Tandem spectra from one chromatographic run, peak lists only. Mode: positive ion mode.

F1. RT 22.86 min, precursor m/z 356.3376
<x>62.060 67.053 69.070 71.086 81.071 83.086 85.101 95.086 97.101 109.101 338.341 339.327 340.333</x>
<intensity>100 4 3 25 7 7 24 14 6 9 17 22 5</intensity>

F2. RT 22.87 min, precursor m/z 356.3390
<x>62.060 63.064 67.054 69.070 71.085 81.070 83.084 85.101 95.086 97.103 109.102 111.115 123.118 338.345 339.329 340.328</x>
<intensity>100 4 7 6 21 11 9 27 19 8 11 4 5 20 27 7</intensity>

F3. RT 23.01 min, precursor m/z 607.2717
<x>119.106 490.245 547.248</x>
<intensity>100 68 67</intensity>

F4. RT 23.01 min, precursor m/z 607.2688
<x>357.322</x>
<intensity>100</intensity>

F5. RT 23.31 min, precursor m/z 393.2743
<x>376.260 376.460 377.260 378.313</x>
<intensity>100 4 29 4</intensity>

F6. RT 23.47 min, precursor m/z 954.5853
<x>163.059 259.209 260.247 261.217 263.230 273.271 333.245 335.256 336.259 337.267 423.266 469.394 544.389 595.496 596.453 613.484 614.491 614.855 615.490 696.814</x>
<intensity>17 5 6 8 6 6 17 49 20 9 6 6 7 13 5 100 46 9 17 9</intensity>

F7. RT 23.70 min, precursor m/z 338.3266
<x>67.053 69.069 71.086 72.084 79.053 81.070 83.087 85.102 86.059 93.070 95.086 97.068 97.101 98.103 100.079 107.087 109.102 111.082 111.117 112.119 114.092 121.103 123.115 125.099 125.124 128.107 135.116 142.125 149.133 156.144 163.148 177.158 184.172 191.183 303.317 321.306</x>
<intensity>19 75 29 11 11 32 92 26 17 22 40 19 100 15 36 17 27 22 33 10 27 16 10 17 14 24 28 25 20 10 13 13 9 12 8 12</intensity>

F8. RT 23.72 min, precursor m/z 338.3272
<x>67.054 69.070 71.087 79.055 81.070 83.086 85.064 85.101 86.060 93.071 95.087 96.089 97.066 97.101 98.104 100.077 107.086 109.102 111.082 111.116 114.091 121.103 123.119 125.097 125.133 128.108 135.118 137.138 139.113 142.124 149.134 156.141 163.146 191.180 303.309 321.314</x>
<intensity>18 95 43 7 49 98 8 30 21 18 53 7 28 100 7 32 29 42 31 42 49 24 17 31 17 21 32 7 8 17 27 9 12 8 13 7</intensity>

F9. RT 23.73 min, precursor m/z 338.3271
<x>67.055 69.070 71.085 72.082 79.055 81.069 83.051 83.085 84.089 85.102 86.060 93.071 95.086 97.065 97.101 98.101 100.076 107.085 109.102 111.082 111.117 114.092 121.102 123.116 125.098 125.130 128.107 135.119 137.134 139.113 142.123 149.133 153.128 156.136 163.150 177.163</x>
<intensity>17 80 42 12 11 44 10 97 9 31 20 20 55 33 100 10 38 18 37 27 41 43 36 17 19 14 21 38 9 17 17 19 13 11 10 16</intensity>

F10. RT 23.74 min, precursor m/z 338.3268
<x>67.054 69.070 71.085 72.081 81.070 83.086 84.088 85.102 86.060 93.070 95.085 96.087 97.064 97.102 100.076 107.087 109.101 111.081 111.117 114.091 121.103 123.118 125.097 125.130 128.108 135.116 137.131 139.114 142.122 149.132 153.127 163.149 167.144 177.164 191.180 321.311</x>
<intensity>23 76 41 11 33 100 8 20 16 19 40 7 27 71 34 15 25 22 36 29 29 15 18 9 25 25 8 11 13 25 8 13 7 8 8 8</intensity>

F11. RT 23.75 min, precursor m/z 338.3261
<x>67.054 69.070 71.085 79.056 81.070 83.086 85.100 86.062 93.069 95.086 96.087 97.065 97.101 98.108 100.076 107.087 109.101 111.081 111.117 114.091 121.102 123.117 125.096 125.136 128.109 135.118 139.111 142.122 149.134 153.131 156.137 163.148 167.142 170.151 303.302 321.316</x>
<intensity>18 90 42 11 43 100 29 19 23 45 8 33 93 11 40 12 33 24 52 46 38 23 30 8 31 31 19 17 26 13 8 12 8 9 12 8</intensity>

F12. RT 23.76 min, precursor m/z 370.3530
<x>62.061 63.062 69.069 71.085 81.069 83.085 85.101 95.086 97.102 99.120 109.102 111.114 123.117 352.354 353.348 354.334</x>
<intensity>100 3 6 20 7 6 18 15 7 4 11 5 7 12 23 5</intensity>

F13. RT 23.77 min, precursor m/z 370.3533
<x>62.060 63.063 67.056 69.069 71.086 81.071 83.086 85.102 86.110 95.087 97.102 99.117 109.105 111.116 113.131 123.117 352.356 353.342 354.351</x>
<intensity>100 4 6 5 25 15 8 23 3 22 10 7 7 4 4 5 22 32 9</intensity>

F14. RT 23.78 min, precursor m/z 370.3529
<x>57.069 62.061 67.055 69.070 71.085 81.071 83.087 85.100 86.108 95.085 97.102 99.117 109.100 111.118 123.117 352.359 353.343 354.350</x>
<intensity>4 100 5 4 35 9 8 31 4 20 6 7 10 4 5 20 38 7</intensity>

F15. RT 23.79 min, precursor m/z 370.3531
<x>62.060 63.062 67.053 69.072 71.086 81.070 83.087 85.102 95.086 97.102 99.116 109.104 111.117 123.118 352.354 353.349 354.342</x>
<intensity>100 5 4 3 21 6 6 25 15 5 5 3 5 8 18 23 7</intensity>

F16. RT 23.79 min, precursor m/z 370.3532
<x>62.061 62.094 63.065 69.070 71.085 81.071 83.087 85.100 95.086 97.100 99.119 109.100 111.117 123.116 352.360 353.345 354.345</x>
<intensity>100 3 3 4 26 9 7 16 14 7 4 14 4 4 12 23 10</intensity>

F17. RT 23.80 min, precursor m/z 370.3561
<x>62.060 63.064 67.055 69.072 71.085 72.087 81.073 83.085 85.103 95.085 97.101 99.117 109.101 113.131 137.135 352.357 353.345 354.346 370.361</x>
<intensity>100 4 6 5 31 4 7 5 17 17 5 5 8 4 3 15 29 4 7</intensity>

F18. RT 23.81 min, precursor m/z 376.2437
<x>126.055 209.168 292.207 293.179 302.189 303.189</x>
<intensity>34 23 42 48 100 34</intensity>

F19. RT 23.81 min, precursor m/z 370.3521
<x>62.060 63.064 67.052 71.086 72.086 81.069 83.083 85.101 95.085 97.104 99.113 109.107 123.122 127.147 352.358 353.345 354.341</x>
<intensity>100 7 5 22 4 7 12 26 21 8 3 12 5 5 12 29 7</intensity>

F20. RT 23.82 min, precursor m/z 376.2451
<x>209.128 292.207 293.190 302.183 303.192 358.305</x>
<intensity>71 88 57 100 24 23</intensity>

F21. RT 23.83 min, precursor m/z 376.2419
<x>115.059 209.133 292.204 293.189 302.197 303.195 358.242</x>
<intensity>32 73 71 100 75 32 41</intensity>

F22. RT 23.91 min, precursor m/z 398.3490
<x>81.071 83.087 95.085 97.103 104.071 109.093 135.144 137.132 145.096 147.115 161.132 175.147 188.171 273.266 338.342 339.347 356.356</x>
<intensity>10 4 12 5 11 6 5 5 8 7 12 7 5 5 100 29 12</intensity>

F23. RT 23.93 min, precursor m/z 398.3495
<x>62.060 71.084 77.035 81.071 83.087 85.102 87.048 97.105 104.070 109.103 119.084 147.122 189.164 217.197 338.342 339.348 340.340 356.323 356.364</x>
<intensity>6 4 3 5 3 3 5 5 12 11 6 4 4 4 100 21 6 3 7</intensity>

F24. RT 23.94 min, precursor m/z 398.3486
<x>62.060 71.083 81.069 86.061 87.040 87.064 97.102 104.077 123.122 133.104 135.119 147.118 338.341 339.341 340.337 356.356 357.361 357.414</x>
<intensity>4 5 9 3 9 3 4 7 7 4 4 5 100 35 5 6 7 4</intensity>

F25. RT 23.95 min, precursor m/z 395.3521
<x>69.072 71.085 79.060 81.074 83.087 85.102 87.045 91.053 93.072 93.093 95.082 97.100 104.071 109.097 121.105 131.086 133.099 135.114 145.104 147.118 151.149 157.093 159.120 160.116 161.130 201.162 213.156 231.196 317.342 338.342 376.263 377.259 378.268</x>
<intensity>9 7 4 6 4 10 6 6 7 4 6 9 10 5 4 5 6 7 6 11 4 4 5 4 14 5 7 5 4 100 52 66 9</intensity>

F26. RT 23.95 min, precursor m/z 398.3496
<x>62.060 81.068 83.086 86.061 87.045 95.090 104.072 161.129 338.342 339.341 339.410 356.345</x>
<intensity>8 4 5 3 5 3 9 4 100 29 5 4</intensity>

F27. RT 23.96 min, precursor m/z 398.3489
<x>62.057 81.070 87.046 104.075 109.102 147.119 338.339 339.348 340.343 356.349</x>
<intensity>4 6 6 6 4 3 100 22 5 5</intensity>

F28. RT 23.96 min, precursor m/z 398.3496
<x>62.059 87.044 104.069 109.123 135.129 161.140 175.150 215.181 338.341 339.343 340.345 356.358 396.394</x>
<intensity>7 9 12 5 3 4 4 3 100 32 5 6 3</intensity>

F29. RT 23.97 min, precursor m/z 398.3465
<x>62.063 69.072 81.070 83.084 87.040 97.105 104.073 105.085 109.117 135.115 147.114 161.133 338.341 339.342 340.351 356.349</x>
<intensity>9 4 3 7 8 3 9 4 3 3 5 9 100 25 7 11</intensity>

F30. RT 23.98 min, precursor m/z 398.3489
<x>62.065 71.086 83.084 85.119 87.045 95.090 104.074 105.064 135.114 147.113 148.121 161.132 175.145 201.180 217.179 217.209 243.204 338.342 339.345 356.347</x>
<intensity>6 5 6 4 8 4 4 5 6 7 5 10 3 5 4 4 3 100 24 11</intensity>

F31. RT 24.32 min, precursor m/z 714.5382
<x>175.130 177.098 233.233 250.259 262.253 263.028 263.260 272.272 280.269 504.473 516.478 517.478 517.547 518.495 519.484 534.485 534.626 535.495 535.564 535.637 536.483 588.544 656.895 696.542 696.635 697.542 698.549</x>
<intensity>5 5 5 5 28 6 7 6 6 5 62 20 6 12 5 100 8 34 13 6 8 5 5 64 19 27 7</intensity>

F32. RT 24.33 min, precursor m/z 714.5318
<x>91.057 245.221 262.251 263.248 273.241 280.255 504.480 516.476 517.476 517.534 518.488 534.487 535.494 536.508 696.540 697.549 698.533 698.580</x>
<intensity>4 7 41 6 6 7 19 48 14 14 8 100 36 6 64 29 13 8</intensity>

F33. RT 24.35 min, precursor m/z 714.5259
<x>60.056 233.225 250.252 262.257 263.254 265.271 272.255 280.257 312.270 481.290 504.466 505.475 505.539 516.479 517.481 517.580 518.484 518.550 519.504 534.490 535.489 536.505 696.543 696.743 697.540 697.785 698.530 698.612 699.667</x>
<intensity>7 5 7 39 16 5 5 8 5 5 10 10 7 45 17 7 11 9 8 100 36 8 61 7 27 5 6 10 7</intensity>

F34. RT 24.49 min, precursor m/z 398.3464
<x>81.070 86.060 104.070 125.095</x>
<intensity>28 100 51 33</intensity>

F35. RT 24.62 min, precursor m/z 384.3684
<x>62.061 63.064 67.052 71.088 72.088 81.068 83.090 85.100 95.087 97.101 99.115 101.123 109.098 123.118 323.338 366.381 367.364 368.358</x>
<intensity>100 5 4 16 4 7 7 21 9 10 8 5 6 6 5 11 16 10</intensity>

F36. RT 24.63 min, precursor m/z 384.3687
<x>62.062 63.064 67.055 69.068 71.087 81.069 83.096 83.119 85.100 95.086 97.101 99.118 100.127 109.102 111.112 113.102 113.135 123.118 137.136 255.175 366.373 367.359 368.361 369.351</x>
<intensity>100 8 7 7 24 11 7 3 36 18 11 5 3 10 4 3 5 6 4 4 30 30 8 4</intensity>

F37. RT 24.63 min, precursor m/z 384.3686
<x>62.060 67.056 71.086 81.070 83.086 85.102 95.084 97.099 99.119 109.099 111.117 127.150 366.373 367.352 368.360 369.367</x>
<intensity>100 7 16 4 4 20 14 7 8 11 8 4 13 24 10 4</intensity>

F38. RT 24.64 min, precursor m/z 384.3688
<x>62.060 63.062 67.055 69.069 71.086 72.092 81.069 83.085 85.103 95.086 96.088 97.102 99.118 109.101 111.117 113.131 123.117 366.373 367.365 368.365</x>
<intensity>100 3 6 6 17 3 12 9 13 18 3 9 3 5 4 3 7 12 21 4</intensity>

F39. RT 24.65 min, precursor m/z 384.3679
<x>62.060 63.067 67.053 71.086 81.070 83.085 85.101 95.085 97.102 99.115 109.103 111.117 123.118 366.373 367.361 368.359</x>
<intensity>100 4 5 18 10 8 20 20 10 5 6 4 5 18 23 6</intensity>

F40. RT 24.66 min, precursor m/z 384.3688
<x>62.060 69.071 71.085 81.071 83.087 85.100 95.085 97.102 99.120 109.100 111.116 113.132 123.119 137.146 366.379 367.363 368.366 384.374</x>
<intensity>100 5 16 8 11 16 17 6 5 9 4 3 6 3 14 21 6 8</intensity>

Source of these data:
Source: Eremophila scoparia
MS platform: micrOTOF-Q II
Study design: Leaf extracts of 291 species and subspecies of the plant tribe Myoporeae, mainly Eremophila, were profiled by untargeted LC-MS/MS to build a molecular network of chemical diversity. Samples are grouped by phylogenetic clade, leaf traits, pollination, distribution and traditional use. Pooled QC samples are included.
Material: leaf extract
Setting: eremean
Phylogenetic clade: h14
Data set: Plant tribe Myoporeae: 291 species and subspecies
